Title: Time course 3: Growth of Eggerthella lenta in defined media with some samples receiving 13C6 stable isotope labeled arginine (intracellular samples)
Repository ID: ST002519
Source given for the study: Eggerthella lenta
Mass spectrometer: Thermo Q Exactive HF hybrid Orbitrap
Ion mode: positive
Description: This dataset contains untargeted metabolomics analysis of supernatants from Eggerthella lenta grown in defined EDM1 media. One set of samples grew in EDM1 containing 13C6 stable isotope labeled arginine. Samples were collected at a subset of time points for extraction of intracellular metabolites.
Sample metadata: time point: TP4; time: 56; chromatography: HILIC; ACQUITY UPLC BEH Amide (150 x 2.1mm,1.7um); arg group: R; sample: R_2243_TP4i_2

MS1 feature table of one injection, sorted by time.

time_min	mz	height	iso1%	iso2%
2.55	298.0974	1.2e5	-	-
2.55	215.1048	1.1e5	-	-
2.55	214.0636	1.0e5	-	-
2.55	140.9667	6.1e4	-	-
2.55	302.2694	5.2e4	-	-
2.55	438.3793	4.7e4	-	-
2.55	194.1182	4.5e4	-	-
2.56	228.2685	9.0e4	-	-
2.56	193.1426	3.8e4	-	-
2.57	242.2847	6.9e4	-	-
2.57	109.0225	4.9e4	-	-
2.58	164.0741	1.4e5	-	-
2.58	99.0138	7.3e4	-	-
2.58	196.1179	6.1e4	-	-
2.58	106.0500	3.9e4	-	-
2.59	246.2430	9.1e4	-	-
2.59	196.1876	5.9e4	-	-
2.59	99.9693	5.1e4	-	-
2.60	272.2951	5.4e5	16	-
2.60	182.9757	2.0e5	-	-
2.60	385.3795	2.0e5	25	-
2.60	182.1540	1.5e5	-	-
2.60	126.0915	1.5e5	-	-
2.60	209.9460	5.8e4	-	-
2.60	167.1182	5.6e4	-	-
2.61	153.1024	3.9e4	-	-
2.62	213.2126	1.3e5	-	-
2.63	196.1526	7.7e4	-	-
2.63	217.0981	5.9e4	-	-
2.63	366.7984	5.0e4	-	-
2.64	301.2853	6.0e5	-	-
2.64	197.1678	1.2e5	-	-
2.64	214.1191	1.1e5	-	-
2.64	198.1955	8.0e4	-	-
2.64	214.0570	7.4e4	-	-
2.64	74.0942	7.2e4	-	-
2.65	118.0680	5.1e4	-	-
2.65	247.1081	4.7e4	-	-
2.66	228.0083	4.7e4	-	-
2.67	348.3110	1.0e5	-	-
2.67	152.1072	9.9e4	-	-
2.67	196.1208	8.3e4	-	-
2.67	141.9897	6.6e4	-	-
2.67	78.0423	6.0e4	-	-
2.67	178.9906	4.1e4	-	-
2.68	214.1158	1.7e5	-	-
2.68	302.2886	1.4e5	-	-
2.68	96.9611	1.3e5	-	-
2.68	438.8349	1.1e5	-	-
2.68	214.0588	9.4e4	-	-
2.68	99.9683	4.8e4	-	-
2.68	327.3372	4.8e4	-	-
2.68	272.9030	4.6e4	-	-
2.68	416.3374	4.6e4	-	-
2.68	260.1512	4.4e4	-	-
2.68	434.8219	4.1e4	-	-
2.69	198.1770	3.0e5	-	-
2.69	196.1616	2.7e5	-	-
2.69	197.1683	9.1e4	-	-
2.69	144.9771	8.7e4	-	-
2.69	292.9045	5.1e4	-	-
2.69	213.9739	4.1e4	-	-
2.70	201.9915	2.6e5	-	-
2.70	182.9777	1.9e5	-	-
2.70	140.9666	6.0e4	-	-
2.70	126.1279	4.6e4	-	-
2.70	128.9631	3.9e4	-	-
2.71	160.9647	3.2e5	-	-
2.71	200.2373	3.2e5	12	-
2.71	214.0341	2.7e5	-	-
2.71	274.2743	1.3e5	-	-
2.71	116.1435	1.2e5	-	-
2.71	214.1227	9.8e4	-	-
2.71	141.9908	6.0e4	-	-
2.71	178.0354	5.3e4	-	-
2.71	268.1395	5.1e4	-	-
2.71	206.0669	4.1e4	-	-
2.72	333.9311	6.3e4	-	-
2.72	214.2120	5.6e4	-	-
2.72	140.9667	5.4e4	-	-
2.72	308.0955	4.6e4	-	-
2.72	99.9481	4.3e4	-	-
2.73	183.9843	9.6e4	-	-
2.74	77.0390	5.9e5	-	-
2.74	357.3480	5.4e5	18	-
2.74	182.1906	3.5e5	15	-
2.74	214.1486	2.9e5	-	-
2.74	214.0282	1.3e5	-	-
2.74	231.1302	6.4e4	-	-
2.74	183.0014	4.7e4	-	-
2.75	99.0138	6.5e4	-	-
2.75	121.0649	4.0e4	-	-
2.76	157.1702	6.7e4	-	-
2.76	272.1858	5.7e4	-	-
2.76	221.9941	5.2e4	-	-
2.77	214.1454	3.0e5	12	-
2.77	198.1955	8.1e4	-	-
2.77	182.9397	6.5e4	-	-
2.77	77.9989	5.1e4	-	-
2.77	105.0700	4.9e4	-	-
2.77	106.0500	4.7e4	-	-
2.78	164.0741	6.5e4	-	-
2.78	181.1701	3.9e4	-	-
2.79	198.1770	2.9e5	-	-
2.79	99.9693	6.4e4	-	-
2.79	196.2227	5.4e4	-	-
2.79	336.3113	4.1e4	-	-
2.80	214.0526	6.7e4	-	-
2.80	177.9802	5.1e4	-	-
2.80	184.5399	4.6e4	-	-
2.80	304.9024	4.6e4	-	-
2.80	214.0444	4.1e4	-	-
2.81	197.1683	9.5e4	-	-
2.82	187.9812	4.7e4	-	-
2.83	299.3061	3.3e5	18	-
2.83	230.2478	6.3e4	-	-
2.84	146.1178	3.1e5	-	-
2.84	214.0673	1.8e5	-	-
2.84	99.0135	4.1e4	-	-
2.85	182.9761	1.7e5	-	-
2.85	214.9776	9.9e4	-	-
2.85	213.2075	9.4e4	-	-
2.85	231.1030	4.9e4	-	-
2.86	140.9666	5.3e4	-	-
2.90	214.0351	2.2e5	-	-
2.90	196.1536	9.7e4	-	-
2.90	217.0980	6.7e4	-	-
2.90	233.1220	5.9e4	-	-
2.90	331.9166	4.9e4	-	-
2.90	64.0160	4.2e4	-	-
2.90	218.0912	4.1e4	-	-
2.91	77.0390	5.6e5	-	-
2.91	214.1495	2.7e5	-	-
2.91	218.2120	1.6e5	-	-
2.91	198.1958	8.9e4	-	-
2.91	136.1123	8.4e4	-	-
2.91	143.0898	7.8e4	-	-
2.91	214.1227	7.4e4	-	-
2.91	180.1384	5.8e4	-	-
2.91	219.0483	5.0e4	-	-
2.91	182.9415	4.9e4	-	-
2.91	258.8860	4.0e4	-	-
2.91	61.0399	4.8e5	-	-
2.91	226.2169	2.1e5	-	-
2.91	196.1806	2.1e5	-	-
2.91	96.9611	1.2e5	-	-
2.91	196.2196	8.2e4	-	-
2.91	156.1386	5.3e4	-	-
2.91	165.1139	4.5e4	-	-
2.91	195.9937	4.2e4	-	-
2.91	111.0555	3.9e4	-	-
2.91	106.0499	3.9e4	-	-
2.91	336.3115	3.8e4	-	-
2.93	196.1616	2.3e5	-	-
2.93	197.1682	1.1e5	-	-
2.93	246.2430	7.9e4	-	-
2.93	214.1312	7.5e4	-	-
2.93	196.1879	5.3e4	-	-
2.93	140.9668	4.6e4	-	-
2.93	214.2047	4.2e4	-	-
2.94	196.1562	9.6e4	-	-
2.94	182.9394	5.7e4	-	-
2.94	110.5219	5.1e4	-	-
2.95	158.0243	9.7e4	-	-
2.96	214.1158	1.1e5	-	-
2.96	99.0135	4.9e4	-	-
2.97	355.8768	5.6e4	-	-
2.98	196.1837	1.0e5	-	-
2.98	143.1544	3.9e4	-	-
2.98	320.8845	4.8e4	-	-
2.99	187.1268	2.1e5	-	-
2.99	196.1522	7.8e4	-	-
2.99	141.9900	6.8e4	-	-
2.99	407.8237	5.6e4	-	-
2.99	167.0898	5.6e4	-	-
2.99	214.1336	5.4e4	-	-
2.99	366.7984	4.6e4	-	-
2.99	431.8241	4.6e4	-	-
3.00	158.0967	7.3e4	-	-
3.00	404.8167	4.9e4	-	-
3.02	77.0390	6.2e5	-	-
3.02	271.2748	4.4e5	18	-
3.02	126.1279	2.0e5	-	-
3.02	217.0981	7.2e4	-	-
3.02	140.9667	5.1e4	-	-
3.02	228.0083	4.3e4	-	-
3.02	196.9435	4.2e4	-	-
3.02	272.9030	3.8e4	-	-
3.03	146.1178	1.6e5	-	-
3.03	139.9988	1.1e5	-	-
3.03	198.1956	8.9e4	-	-
3.03	394.3529	5.9e4	-	-
3.03	196.1901	5.2e4	-	-
3.03	432.8233	4.1e4	-	-
3.03	214.1463	3.2e5	-	-
3.03	214.0286	1.7e5	-	-
3.03	196.2207	8.1e4	-	-
3.03	183.0308	7.0e4	-	-
3.03	165.1390	4.9e4	-	-
3.03	214.2105	4.7e4	-	-
